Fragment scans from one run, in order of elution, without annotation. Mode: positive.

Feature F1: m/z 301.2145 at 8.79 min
301.212 (999), 258.249 (343), 257.248 (228), 153.131 (103), 108.098 (94), 299.123 (90), 213.193 (81), 259.254 (80), 248.989 (74), 230.238 (67)

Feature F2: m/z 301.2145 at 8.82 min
258.250 (999), 257.244 (780), 161.130 (446), 240.245 (279), 276.262 (266), 239.257 (257), 132.050 (249), 271.148 (210), 103.077 (193), 149.012 (189)

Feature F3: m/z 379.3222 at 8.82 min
301.209 (999), 295.193 (934), 331.210 (473), 313.198 (400), 343.034 (241), 296.204 (228), 363.189 (224), 214.244 (211), 225.112 (202), 304.138 (198)

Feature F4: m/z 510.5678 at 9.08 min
507.338 (999), 423.215 (911), 220.943 (896), 486.324 (881), 386.286 (823), 441.292 (720), 508.584 (705), 431.179 (676), 465.288 (676), 121.038 (661)

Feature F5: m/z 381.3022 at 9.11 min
109.101 (999), 208.187 (899), 95.084 (737), 262.169 (724), 312.232 (724), 360.189 (687), 379.295 (687), 158.963 (649), 186.982 (637), 211.043 (637)

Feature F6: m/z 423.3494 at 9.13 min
288.915 (999), 173.131 (786), 191.177 (652), 330.096 (652), 173.165 (626), 248.214 (612), 135.118 (599), 161.133 (586), 311.280 (586), 383.144 (586)

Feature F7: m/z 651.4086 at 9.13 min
615.421 (999), 616.425 (357), 226.953 (120), 234.083 (102), 147.120 (101), 291.167 (101), 565.247 (101), 649.431 (97), 268.830 (94), 288.923 (92)

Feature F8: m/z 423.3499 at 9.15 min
423.344 (999), 288.918 (82), 193.164 (59), 407.355 (48), 231.213 (47), 191.180 (41), 294.963 (39), 355.265 (37), 185.920 (35), 271.234 (33)

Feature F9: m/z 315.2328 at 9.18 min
313.210 (999), 295.185 (416), 208.972 (369), 252.165 (341), 272.270 (323), 251.167 (317), 117.895 (300), 260.176 (277), 272.895 (277), 218.194 (242)

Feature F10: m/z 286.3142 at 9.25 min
284.295 (999), 284.321 (588), 113.134 (487), 248.249 (411), 106.088 (403), 233.891 (386), 217.073 (378), 140.112 (361), 184.101 (361), 220.219 (361)

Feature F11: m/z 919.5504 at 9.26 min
919.538 (999), 306.891 (932), 789.994 (823), 259.178 (702), 226.954 (648), 453.169 (607), 655.261 (607), 710.442 (607), 178.998 (594), 242.926 (594)

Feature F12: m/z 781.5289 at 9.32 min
781.518 (999), 653.475 (136), 652.464 (80), 606.458 (74), 607.467 (69), 779.505 (64), 327.188 (63), 574.997 (54), 634.465 (52), 764.312 (52)

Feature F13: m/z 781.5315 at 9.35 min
781.521 (999), 652.473 (283), 779.499 (147), 653.481 (106), 752.982 (99), 60.983 (75), 200.946 (64), 158.960 (56), 440.891 (56), 223.122 (55)

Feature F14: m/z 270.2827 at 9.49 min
255.274 (999), 203.931 (895), 205.061 (895), 134.979 (844), 226.943 (827), 228.126 (827), 175.967 (792), 184.206 (723), 158.966 (689), 186.941 (654)

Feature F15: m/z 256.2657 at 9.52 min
256.262 (999), 134.864 (83), 121.036 (82), 172.869 (82), 198.183 (82), 199.106 (76), 234.053 (73), 173.999 (69), 168.992 (65), 218.150 (65)

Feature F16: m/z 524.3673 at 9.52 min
522.595 (999), 524.360 (675), 449.296 (123), 521.402 (119), 354.181 (99), 298.160 (95), 269.326 (86), 271.103 (86), 196.846 (84), 369.195 (77)

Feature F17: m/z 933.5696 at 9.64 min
681.356 (999), 656.332 (725), 655.334 (584), 728.798 (547), 771.520 (509), 662.815 (471), 682.349 (471), 622.854 (462), 151.147 (452), 689.403 (443)

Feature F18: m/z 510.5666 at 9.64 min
508.546 (999), 492.547 (706), 327.180 (398), 371.251 (349), 256.255 (328), 344.746 (328), 507.305 (328), 161.135 (314), 265.252 (307), 336.924 (307)

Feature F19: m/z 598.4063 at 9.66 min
598.398 (999), 596.429 (235), 60.005 (132), 219.124 (132), 214.156 (114), 595.918 (110), 362.940 (106), 283.208 (102), 226.948 (93), 276.116 (91)

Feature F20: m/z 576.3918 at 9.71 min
574.410 (999), 306.896 (823), 255.109 (670), 508.263 (623), 573.440 (623), 545.241 (611), 268.295 (599), 181.113 (587), 551.042 (576), 210.110 (564)

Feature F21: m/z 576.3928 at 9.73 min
574.407 (999), 573.399 (625), 184.884 (573), 226.950 (543), 574.267 (441), 210.113 (426), 423.236 (426), 269.101 (419), 327.666 (419), 406.700 (411)

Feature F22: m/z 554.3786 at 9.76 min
554.372 (999), 226.949 (84), 552.382 (58), 551.636 (52), 551.345 (51), 418.797 (48), 214.046 (47), 420.886 (46), 527.991 (46), 551.398 (46)

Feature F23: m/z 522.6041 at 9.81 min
442.216 (999), 270.277 (983), 222.163 (884), 260.895 (851), 189.105 (835), 194.938 (835), 253.113 (770), 454.278 (737), 514.144 (704), 249.910 (688)

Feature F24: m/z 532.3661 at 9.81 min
532.359 (999), 254.143 (142), 530.521 (138), 530.370 (129), 529.366 (124), 166.091 (112), 529.885 (107), 199.072 (96), 529.824 (93), 395.239 (91)

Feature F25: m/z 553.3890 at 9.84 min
551.326 (999), 550.881 (331), 549.870 (315), 443.107 (304), 227.198 (276), 301.720 (254), 551.628 (254), 546.775 (248), 536.521 (243), 165.123 (237)

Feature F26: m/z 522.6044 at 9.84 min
252.875 (999), 271.318 (941), 520.563 (941), 269.260 (753), 459.293 (753), 135.106 (724), 279.199 (666), 185.887 (637), 320.872 (637), 504.327 (637)

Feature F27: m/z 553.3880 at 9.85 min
551.334 (999), 551.584 (755), 543.370 (722), 144.075 (655), 233.158 (588), 214.156 (566), 551.623 (544), 528.489 (511), 226.946 (477), 510.563 (466)

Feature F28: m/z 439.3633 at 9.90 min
149.135 (999), 135.117 (908), 301.217 (827), 247.202 (769), 150.136 (712), 430.918 (666), 364.077 (643), 203.139 (632), 233.152 (632), 304.975 (632)

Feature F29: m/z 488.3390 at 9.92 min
288.923 (999), 477.842 (793), 485.823 (717), 166.091 (641), 343.130 (630), 155.100 (619), 352.210 (597), 287.906 (586), 351.706 (586), 485.291 (565)

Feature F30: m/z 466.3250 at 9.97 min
463.774 (999), 254.140 (794), 262.924 (781), 463.250 (753), 165.039 (739), 337.326 (671), 177.112 (657), 329.691 (657), 387.213 (657), 355.118 (630)

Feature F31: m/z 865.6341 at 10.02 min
226.951 (999), 589.857 (617), 388.852 (487), 849.728 (469), 851.454 (460), 158.964 (452), 729.360 (443), 450.018 (417), 724.344 (408), 593.817 (400)

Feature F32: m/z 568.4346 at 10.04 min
476.365 (999), 226.952 (764), 430.913 (476), 477.368 (460), 362.927 (451), 158.962 (279), 201.122 (242), 157.100 (225), 478.365 (216), 218.159 (205)

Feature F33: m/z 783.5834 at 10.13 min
393.296 (999), 413.263 (593), 394.300 (244), 414.268 (167), 395.304 (58), 301.140 (53)

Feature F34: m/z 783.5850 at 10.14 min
393.296 (999), 413.265 (479), 394.298 (264), 414.270 (133), 301.141 (79), 395.301 (61)

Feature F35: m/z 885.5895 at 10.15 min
495.299 (999), 413.264 (377), 496.300 (354), 414.267 (116), 497.303 (56), 410.472 (51), 301.143 (50), 308.901 (42), 411.468 (41)

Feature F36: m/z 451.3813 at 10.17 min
451.376 (999), 413.265 (223), 416.748 (76), 200.865 (66), 439.977 (51), 250.950 (46), 253.190 (42), 449.208 (42), 189.966 (41), 389.026 (41)

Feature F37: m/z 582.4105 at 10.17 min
582.402 (999), 243.177 (97), 167.103 (94), 567.421 (83), 239.150 (73), 580.614 (71), 552.324 (64), 579.924 (64), 498.904 (61), 265.198 (60)

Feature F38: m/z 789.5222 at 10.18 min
789.511 (999), 521.298 (187), 451.375 (183), 497.314 (129), 787.554 (126), 226.949 (120), 294.871 (109), 216.924 (104), 787.451 (101), 576.416 (98)

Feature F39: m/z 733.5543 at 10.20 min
430.913 (999), 567.284 (886), 226.952 (874), 401.728 (849), 731.405 (774), 616.741 (761), 228.012 (686), 337.916 (674), 201.125 (637), 398.277 (624)

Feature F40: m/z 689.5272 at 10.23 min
284.822 (999), 533.259 (705), 408.111 (576), 301.223 (552), 672.702 (552), 217.103 (541), 226.947 (541), 111.079 (517), 280.265 (517), 283.091 (517)

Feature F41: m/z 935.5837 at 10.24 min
935.572 (999), 683.357 (140), 226.949 (102), 684.359 (85), 681.339 (53), 655.329 (52), 362.929 (35), 656.333 (34), 658.345 (32), 590.479 (29)

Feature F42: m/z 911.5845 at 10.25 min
909.665 (999), 628.233 (929), 629.239 (695), 226.950 (669), 630.234 (634), 631.218 (573), 337.279 (547), 631.261 (547), 907.550 (521), 909.547 (521)

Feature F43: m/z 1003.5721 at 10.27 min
935.570 (999), 936.575 (579), 655.331 (207), 937.576 (194), 938.583 (138), 1003.570 (111), 566.884 (108), 999.621 (97), 226.950 (94), 702.866 (94)

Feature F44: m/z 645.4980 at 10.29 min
645.489 (999), 631.616 (114), 442.869 (96), 386.169 (92), 613.093 (84), 397.308 (81), 292.064 (73), 166.092 (71), 221.034 (71), 643.896 (71)

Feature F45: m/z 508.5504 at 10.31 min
508.544 (999), 492.545 (63), 282.313 (53), 254.285 (48), 506.363 (45), 360.158 (44), 486.289 (43), 371.161 (42), 284.292 (41), 183.063 (39)

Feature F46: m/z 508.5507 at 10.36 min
508.544 (999), 256.265 (142), 284.293 (83), 254.284 (65), 306.890 (57), 359.139 (40), 296.331 (38), 302.984 (35), 198.194 (34), 449.799 (32)

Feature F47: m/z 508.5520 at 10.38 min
226.950 (999), 256.261 (848), 284.294 (837), 336.866 (727), 254.289 (707), 505.336 (707), 285.315 (646), 128.035 (636), 492.549 (616), 371.167 (596)

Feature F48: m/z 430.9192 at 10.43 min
429.371 (999), 226.950 (465), 158.963 (75), 227.956 (74), 157.096 (64), 429.317 (62), 159.113 (57), 428.305 (50), 121.101 (46), 393.346 (44)

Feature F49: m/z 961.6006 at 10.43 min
681.354 (999), 531.531 (952), 226.950 (860), 682.348 (743), 898.597 (674), 145.044 (616), 683.369 (604), 106.953 (581), 396.062 (558), 261.223 (546)

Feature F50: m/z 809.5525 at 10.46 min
809.545 (999), 721.443 (396), 497.302 (238), 722.449 (220), 373.107 (168), 679.415 (166), 200.949 (148), 243.086 (148), 569.327 (148), 301.086 (140)

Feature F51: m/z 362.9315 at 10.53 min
226.951 (999), 158.962 (885), 361.242 (200), 150.031 (142), 360.320 (132), 278.010 (91), 90.981 (86), 119.082 (85), 228.962 (83), 322.085 (83)

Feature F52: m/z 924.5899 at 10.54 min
922.009 (999), 924.577 (287), 923.018 (220), 226.950 (116), 242.926 (116), 789.990 (114), 645.237 (93), 158.964 (90), 565.970 (87), 364.255 (81)

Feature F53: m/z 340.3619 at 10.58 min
338.340 (999), 142.118 (376), 188.812 (369), 190.902 (328), 177.165 (287), 169.937 (281), 223.238 (239)

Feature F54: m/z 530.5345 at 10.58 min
530.528 (999), 226.950 (291), 264.931 (163), 158.988 (154), 158.962 (133), 121.106 (131), 163.149 (131), 203.184 (124), 469.185 (102), 438.194 (97)

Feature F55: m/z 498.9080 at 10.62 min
226.950 (999), 362.924 (331), 158.962 (134), 294.930 (131), 495.569 (114), 357.149 (108), 461.328 (96), 320.864 (82), 388.848 (80), 184.887 (75)

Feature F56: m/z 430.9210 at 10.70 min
226.951 (999), 158.962 (200), 429.366 (165), 294.940 (82), 320.862 (78), 227.952 (61), 362.925 (60), 411.361 (59), 160.129 (57), 415.305 (53)

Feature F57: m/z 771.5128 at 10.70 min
226.951 (999), 493.274 (812), 430.914 (640), 498.909 (463), 519.293 (429), 494.276 (386), 158.964 (288), 566.883 (285), 634.869 (260), 294.937 (236)

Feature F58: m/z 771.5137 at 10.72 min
771.503 (999), 493.277 (215), 430.909 (76), 494.279 (67), 519.290 (62), 498.900 (59), 226.951 (59), 362.927 (55), 520.295 (39), 158.964 (38)

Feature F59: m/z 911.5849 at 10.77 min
908.717 (999), 658.340 (919), 908.528 (724), 430.905 (704), 909.518 (671), 657.341 (664), 226.952 (564), 629.221 (516), 631.225 (483), 907.508 (449)

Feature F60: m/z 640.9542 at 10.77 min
639.407 (999), 226.949 (622), 363.252 (556), 371.175 (370), 506.098 (344), 255.233 (324), 272.802 (324), 611.413 (317), 228.028 (311), 273.137 (311)

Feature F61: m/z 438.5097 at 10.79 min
214.252 (999), 242.281 (956), 270.309 (827), 371.171 (677), 332.173 (569), 368.880 (548), 158.962 (537), 322.370 (537), 242.032 (526), 360.315 (526)

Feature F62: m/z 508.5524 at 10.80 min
254.283 (999), 226.951 (776), 284.296 (678), 492.544 (651), 256.257 (624), 282.313 (580), 115.081 (509), 292.829 (509), 506.531 (509), 191.163 (455)

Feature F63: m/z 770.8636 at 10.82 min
226.950 (999), 430.921 (254), 498.898 (220), 566.878 (170), 634.878 (145), 431.907 (140), 702.850 (131), 317.174 (122), 590.476 (120), 629.490 (120)

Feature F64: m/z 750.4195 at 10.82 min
709.382 (999), 711.381 (676), 710.384 (633), 747.851 (483), 746.840 (296), 712.381 (294), 226.949 (231), 747.589 (145), 747.493 (117), 430.911 (114)

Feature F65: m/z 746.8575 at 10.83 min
709.380 (999), 710.382 (294), 443.802 (139), 553.876 (137), 711.369 (128), 507.415 (118), 226.967 (109), 411.364 (107), 493.273 (101), 744.844 (101)

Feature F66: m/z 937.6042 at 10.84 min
657.343 (999), 226.946 (909), 935.561 (568), 430.911 (374), 498.905 (350), 867.478 (303), 158.960 (298), 683.375 (270), 685.373 (270), 735.821 (256)

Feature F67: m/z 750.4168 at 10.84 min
709.379 (999), 710.382 (542), 711.380 (472), 746.854 (263), 712.377 (238), 747.849 (157), 713.402 (109), 750.415 (100), 226.134 (92), 693.339 (92)

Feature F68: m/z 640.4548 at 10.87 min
638.409 (999), 610.272 (802), 420.256 (762), 271.276 (749), 472.900 (710), 473.289 (710), 465.017 (697), 242.153 (684), 600.429 (618), 638.838 (618)

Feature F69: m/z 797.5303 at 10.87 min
797.519 (999), 519.295 (508), 794.543 (280), 520.299 (171), 660.791 (169), 226.951 (152), 794.563 (148), 362.924 (135), 793.544 (129), 163.109 (118)

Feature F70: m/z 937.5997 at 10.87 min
226.950 (999), 362.921 (388), 657.338 (350), 430.915 (322), 566.893 (266), 797.520 (262), 683.351 (257), 137.101 (252), 935.568 (248), 213.007 (234)

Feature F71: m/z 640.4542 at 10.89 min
638.468 (999), 569.314 (797), 226.950 (707), 574.357 (651), 306.892 (629), 638.385 (617), 629.955 (606), 230.936 (583), 555.836 (572), 362.931 (561)

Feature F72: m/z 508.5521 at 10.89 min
284.293 (999), 371.163 (526), 256.263 (488), 286.307 (338), 506.556 (314), 492.551 (304), 116.101 (270), 254.287 (270), 441.291 (270), 285.296 (256)

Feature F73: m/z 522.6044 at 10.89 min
320.862 (999), 184.886 (813), 519.825 (627), 326.878 (581), 271.276 (557), 441.300 (557), 270.274 (546), 270.320 (546), 430.117 (546), 266.245 (534)

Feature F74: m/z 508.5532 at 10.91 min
256.261 (999), 505.320 (678), 337.172 (576), 257.266 (532), 254.283 (496), 283.312 (489), 360.149 (387), 286.307 (372), 215.795 (365), 467.338 (365)

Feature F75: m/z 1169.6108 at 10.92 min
1101.600 (999), 1099.601 (961), 1102.603 (622), 1100.611 (438), 1103.611 (251), 1167.616 (234), 461.215 (220), 1166.622 (188), 1165.619 (161), 937.588 (116)

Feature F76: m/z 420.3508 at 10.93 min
149.018 (999), 352.881 (977), 360.353 (912), 156.134 (891), 418.837 (891), 111.110 (869), 146.985 (869), 360.322 (804), 417.262 (804), 317.139 (782)

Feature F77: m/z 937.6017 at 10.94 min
657.346 (999), 683.359 (758), 658.352 (719), 684.367 (340), 935.538 (298), 776.541 (287), 226.950 (248), 775.530 (234), 521.304 (220), 311.251 (216)

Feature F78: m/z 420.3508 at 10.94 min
361.340 (999), 171.133 (962), 127.153 (926), 226.961 (890), 352.965 (872), 396.435 (872), 147.113 (854), 216.917 (763), 417.174 (763), 84.005 (690)

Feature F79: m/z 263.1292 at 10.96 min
261.130 (999), 232.757 (104), 197.075 (87), 240.938 (81), 111.094 (75), 182.828 (61), 190.990 (61), 217.930 (61), 226.763 (61), 260.998 (61)

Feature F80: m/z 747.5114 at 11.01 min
709.380 (999), 710.381 (376), 711.383 (249), 693.345 (42)

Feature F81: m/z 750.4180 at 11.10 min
709.380 (999), 711.379 (469), 710.383 (422), 712.382 (213), 747.500 (98), 713.387 (52), 748.505 (40)

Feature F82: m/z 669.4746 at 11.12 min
226.953 (999), 362.926 (985), 498.901 (632), 430.901 (550), 384.375 (435), 666.642 (428), 640.460 (421), 249.105 (415), 462.856 (387), 282.906 (374)

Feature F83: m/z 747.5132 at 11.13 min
709.379 (999), 710.383 (415), 711.379 (206), 693.343 (57), 493.274 (56), 695.343 (48), 495.291 (46)

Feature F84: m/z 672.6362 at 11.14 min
669.964 (999), 669.461 (825), 670.467 (557), 670.961 (252), 226.944 (151), 640.439 (129), 404.911 (72), 669.663 (72), 669.833 (72), 200.949 (68)

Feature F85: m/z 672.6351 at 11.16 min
669.462 (999), 669.962 (827), 670.466 (532), 670.977 (194), 158.966 (85), 369.894 (85), 229.125 (78), 353.260 (76), 670.342 (76), 285.856 (70)

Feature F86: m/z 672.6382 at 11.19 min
669.966 (999), 669.464 (539), 670.468 (477), 670.974 (103), 640.440 (73), 446.297 (51), 661.956 (46), 404.932 (42), 636.888 (42), 655.418 (42)

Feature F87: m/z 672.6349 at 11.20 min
669.468 (999), 669.966 (683), 670.465 (407), 672.628 (177), 670.971 (122), 640.948 (44)

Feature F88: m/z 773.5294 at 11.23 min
493.276 (999), 707.631 (858), 706.629 (453), 519.294 (371), 771.490 (371), 521.313 (340), 430.914 (318), 226.950 (304), 495.289 (293), 708.643 (284)

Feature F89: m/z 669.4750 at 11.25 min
226.951 (999), 667.546 (712), 667.417 (675), 635.930 (527), 362.935 (500), 301.209 (462), 361.280 (462), 535.227 (462), 656.463 (435), 640.928 (426)

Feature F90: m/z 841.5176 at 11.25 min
773.517 (999), 774.521 (422), 775.526 (174), 706.634 (147), 494.293 (100), 226.952 (98), 566.890 (83), 796.500 (76), 279.081 (67), 838.550 (66)

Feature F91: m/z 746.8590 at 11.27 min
709.381 (999), 710.381 (439), 711.384 (203), 693.350 (82), 653.312 (49)

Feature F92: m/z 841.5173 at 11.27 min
773.515 (999), 774.517 (454), 706.633 (319), 707.633 (179), 566.896 (176), 775.520 (170), 226.949 (166), 634.877 (125), 830.217 (115), 493.274 (87)

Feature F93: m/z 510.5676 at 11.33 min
508.546 (999), 508.583 (940), 507.309 (699), 492.547 (558), 507.293 (500), 508.488 (347), 507.324 (323), 493.561 (317), 256.262 (311), 286.308 (311)

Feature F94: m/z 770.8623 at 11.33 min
706.633 (999), 226.952 (689), 707.628 (452), 498.907 (303), 704.877 (251), 158.966 (240), 767.493 (233), 362.924 (230), 634.875 (230), 768.407 (212)

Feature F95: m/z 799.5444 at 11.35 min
521.304 (999), 519.294 (976), 797.666 (410), 522.313 (368), 243.083 (353), 263.234 (344), 523.464 (339), 430.911 (269), 362.927 (255), 520.293 (255)

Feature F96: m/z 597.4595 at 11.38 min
595.378 (999), 226.950 (975), 317.206 (692), 158.965 (520), 430.910 (426), 318.216 (372), 595.894 (367), 555.339 (355), 317.238 (343), 311.214 (331)

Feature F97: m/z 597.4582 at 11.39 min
597.451 (999), 362.926 (120), 595.378 (100), 317.209 (91), 226.951 (84), 294.942 (51), 594.651 (49), 318.211 (43), 594.612 (41), 431.915 (35)

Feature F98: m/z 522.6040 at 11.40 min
270.309 (999), 268.298 (645), 481.530 (628), 455.310 (583), 271.315 (557), 271.248 (539), 489.361 (460), 520.300 (433), 270.248 (424), 519.320 (416)

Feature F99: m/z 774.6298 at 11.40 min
706.628 (999), 707.633 (296), 709.646 (223), 226.950 (203), 430.913 (196), 771.501 (196), 728.607 (194), 772.868 (180), 708.643 (174), 566.887 (155)

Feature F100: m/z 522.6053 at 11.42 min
520.428 (999), 298.272 (613), 270.239 (448), 252.872 (309), 184.982 (268), 298.328 (268), 456.836 (263), 299.278 (257), 439.165 (252), 183.207 (242)

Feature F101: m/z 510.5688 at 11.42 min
508.543 (999), 282.316 (592), 492.553 (548), 254.286 (466), 507.796 (427), 507.339 (349), 286.305 (301), 336.843 (252), 273.789 (228), 325.813 (228)

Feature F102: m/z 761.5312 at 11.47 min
495.291 (999), 496.295 (369), 758.831 (352), 163.063 (329), 318.172 (301), 508.292 (295), 728.043 (278), 158.959 (267), 237.220 (267), 243.098 (267)

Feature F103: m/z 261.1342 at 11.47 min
132.091 (999), 233.152 (903), 178.990 (884), 259.155 (884), 173.107 (846), 215.066 (826), 201.087 (788), 259.100 (577)

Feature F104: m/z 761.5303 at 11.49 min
495.296 (999), 493.274 (930), 430.909 (824), 226.951 (686), 507.292 (595), 508.296 (549), 759.606 (542), 523.582 (481), 758.860 (481), 509.304 (465)

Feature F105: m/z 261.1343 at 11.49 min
188.982 (999), 51.903 (820), 219.162 (803), 147.127 (767), 253.246 (714), 259.284 (714), 178.982 (678), 217.154 (642), 259.116 (464)

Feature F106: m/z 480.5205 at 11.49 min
256.260 (999), 270.309 (822), 441.297 (797), 397.219 (696), 312.320 (595), 228.234 (557), 282.331 (557), 207.003 (531), 409.904 (531), 349.164 (506)

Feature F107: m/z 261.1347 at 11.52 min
179.061 (999), 221.149 (864), 168.095 (749), 259.111 (711), 135.062 (672), 190.981 (672), 188.984 (634), 259.032 (577)

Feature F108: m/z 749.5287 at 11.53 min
749.518 (999), 709.382 (868), 746.850 (519), 710.379 (468), 711.381 (397), 747.847 (389), 747.575 (262), 712.387 (177), 745.835 (146), 430.913 (121)

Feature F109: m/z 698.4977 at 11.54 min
698.488 (999), 430.911 (153), 226.950 (144), 566.887 (118), 362.926 (89), 498.905 (89), 634.878 (45), 696.510 (44), 696.013 (39), 158.967 (36)

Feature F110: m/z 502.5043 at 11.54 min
327.334 (999), 226.946 (930), 499.367 (735), 500.509 (735), 231.880 (551), 320.865 (528), 328.333 (528), 388.837 (528), 465.313 (528), 294.934 (505)

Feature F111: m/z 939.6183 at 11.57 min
226.950 (999), 362.928 (659), 641.261 (280), 659.377 (271), 937.706 (254), 882.649 (245), 294.933 (241), 331.296 (237), 602.220 (237), 447.904 (233)

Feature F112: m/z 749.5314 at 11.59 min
709.382 (999), 746.845 (878), 747.851 (786), 711.376 (509), 710.384 (463), 712.384 (421), 745.834 (166), 745.522 (158), 334.928 (110), 709.482 (110)

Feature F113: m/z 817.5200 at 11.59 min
749.516 (999), 750.521 (346), 815.514 (217), 751.553 (173), 158.962 (118), 270.987 (102), 813.722 (98), 337.106 (96), 226.953 (91), 513.367 (87)

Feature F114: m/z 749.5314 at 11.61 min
746.846 (999), 709.382 (968), 710.380 (523), 747.848 (451), 711.376 (419), 747.504 (212), 745.846 (191), 712.371 (148), 693.362 (140), 653.323 (116)

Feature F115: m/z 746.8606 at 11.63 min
709.376 (999), 744.835 (372), 710.380 (332), 448.855 (171), 742.682 (171), 320.272 (164), 439.352 (161), 235.204 (158), 743.824 (158), 744.553 (154)

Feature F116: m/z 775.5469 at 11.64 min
706.632 (999), 773.512 (753), 707.633 (560), 362.928 (472), 493.281 (401), 772.854 (401), 771.505 (351), 321.081 (286), 425.308 (280), 746.570 (275)

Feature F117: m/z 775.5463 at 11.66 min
773.515 (999), 706.623 (766), 226.953 (260), 499.902 (238), 771.678 (238), 519.288 (203), 773.866 (196), 702.864 (188), 498.923 (159), 770.857 (156)

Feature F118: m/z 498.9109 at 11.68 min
226.951 (999), 294.941 (145), 362.924 (117), 158.965 (86), 227.956 (75), 495.570 (73), 496.316 (67), 496.548 (56), 495.838 (45), 228.951 (44)

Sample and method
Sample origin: Cyanobacteria
Mass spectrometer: maXis
Study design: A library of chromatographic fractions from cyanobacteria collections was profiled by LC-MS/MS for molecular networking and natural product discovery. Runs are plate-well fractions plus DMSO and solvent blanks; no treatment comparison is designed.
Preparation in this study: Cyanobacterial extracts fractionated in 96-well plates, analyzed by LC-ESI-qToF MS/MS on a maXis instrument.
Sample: method: LC-ESI-qToF MS/MS, maXis
Dataset: Cyanobacteria
